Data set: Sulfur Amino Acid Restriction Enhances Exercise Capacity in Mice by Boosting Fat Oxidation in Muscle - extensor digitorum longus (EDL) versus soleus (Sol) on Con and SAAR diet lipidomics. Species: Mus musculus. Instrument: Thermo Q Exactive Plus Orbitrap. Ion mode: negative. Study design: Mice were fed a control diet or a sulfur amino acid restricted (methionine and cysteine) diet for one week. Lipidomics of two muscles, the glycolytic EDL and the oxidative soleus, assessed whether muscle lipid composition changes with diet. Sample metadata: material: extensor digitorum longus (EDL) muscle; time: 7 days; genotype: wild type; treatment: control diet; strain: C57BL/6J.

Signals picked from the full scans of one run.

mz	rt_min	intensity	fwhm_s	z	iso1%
475.284	8.02	8.1e4	7	-	-
983.713	8.02	8.0e4	10	-	-
579.323	8.02	7.9e4	11	-	-
341.213	8.05	5.6e5	10	1	23
417.211	8.05	1.9e5	22	-	-
660.350	8.05	1.5e5	20	-	-
447.326	8.05	1.5e5	15	-	-
615.297	8.05	1.3e5	11	-	-
359.223	8.05	9.9e4	70	-	-
281.132	8.07	4.3e5	8	-	-
399.215	8.07	2.3e5	13	-	-
283.129	8.07	1.2e5	7	-	-
255.139	8.07	1.1e5	7	-	-
357.149	8.07	1.0e5	7	-	-
500.278	8.09	2.1e5	14	1	27
488.323	8.09	1.3e5	14	-	-
519.296	8.09	1.2e5	14	-	-
694.395	8.09	1.2e5	13	1	43
606.281	8.09	1.1e5	8	-	-
583.422	8.09	9.7e4	59	-	-
685.371	8.09	9.5e4	13	-	-
597.438	8.09	8.5e4	60	-	-
537.358	8.09	8.0e4	15	-	-
381.301	8.12	4.8e5	18	1	24
992.535	8.12	3.4e5	32	1	60
525.380	8.12	2.6e5	32	1	32
327.161	8.12	2.6e5	10	-	-
689.428	8.12	1.9e5	10	1	52
363.253	8.12	1.4e5	20	-	-
710.389	8.12	9.3e4	13	-	-
343.266	8.12	9.1e4	22	-	-
281.191	8.12	8.7e4	7	-	-
424.343	8.14	2.7e5	13	-	-
604.366	8.14	2.0e5	31	-	-
476.278	8.14	1.3e5	20	-	-
726.421	8.14	1.1e5	14	-	-
327.291	8.14	1.0e5	14	-	-
468.089	8.14	9.2e4	8	-	-
922.457	8.14	8.1e4	32	-	-
397.332	8.16	7.6e5	11	1	25
433.066	8.16	6.1e5	10	1	34
373.045	8.16	3.7e5	10	1	30
566.367	8.16	2.2e5	13	1	31
353.216	8.16	1.6e5	27	-	-
440.374	8.16	1.5e5	11	-	-
509.385	8.16	1.5e5	58	-	-
743.381	8.16	1.4e5	10	-	-
519.348	8.16	1.4e5	13	-	-
594.342	8.16	1.3e5	14	-	-
393.301	8.16	1.3e5	49	-	-
352.229	8.16	8.9e4	6	-	-
974.525	8.16	8.6e4	25	-	-
293.212	8.19	4.5e5	50	1	18
739.384	8.19	2.9e5	10	1	43
539.395	8.19	1.9e5	46	1	34
766.402	8.19	1.6e5	11	-	-
628.362	8.19	1.2e5	13	-	-
734.426	8.19	9.9e4	11	-	-
508.260	8.21	5.4e5	8	1	32
638.369	8.21	3.4e5	15	1	42
377.270	8.21	1.5e5	17	-	-
358.239	8.21	1.4e5	7	-	-
890.467	8.21	1.3e5	38	1	58
465.358	8.21	1.2e5	29	-	-
301.266	8.21	1.1e5	34	-	-
670.395	8.21	1.1e5	15	-	-
528.274	8.21	9.2e4	7	-	-
489.277	8.23	5.9e5	10	1	36
552.273	8.23	4.4e5	11	-	-
236.988	8.23	4.1e5	8	-	-
721.373	8.23	3.8e5	8	1	49
439.343	8.23	2.9e5	35	1	23
748.392	8.23	2.5e5	10	1	41
238.985	8.23	2.4e5	10	-	-
557.321	8.23	2.1e5	18	1	25
532.298	8.23	1.9e5	17	-	-
612.306	8.23	1.3e5	17	-	-
231.139	8.23	9.0e4	10	-	-
309.244	8.26	7.2e5	11	1	19
530.302	8.26	6.4e5	15	-	-
339.158	8.26	5.5e5	10	1	22
355.286	8.26	3.3e5	17	-	-
540.331	8.26	2.2e5	17	1	39
976.540	8.26	1.6e5	31	1	50
553.931	8.26	1.6e5	15	-	-
269.249	8.26	1.1e5	48	-	-
656.379	8.26	1.0e5	13	-	-
752.488	8.28	2.2e5	8	1	52
355.228	8.28	1.8e5	28	-	-
413.195	8.28	1.5e5	10	-	-
750.408	8.28	1.3e5	10	-	-
553.411	8.28	1.2e5	72	-	-
803.437	8.28	9.5e4	7	-	-
492.033	8.28	8.6e4	6	-	-
624.353	8.28	8.5e4	15	-	-
569.442	8.28	8.3e4	31	-	-
591.294	8.30	1.4e5	8	-	-
328.258	8.30	9.8e4	13	-	-
652.383	8.30	9.7e4	13	-	-
800.357	8.30	7.8e4	14	-	-
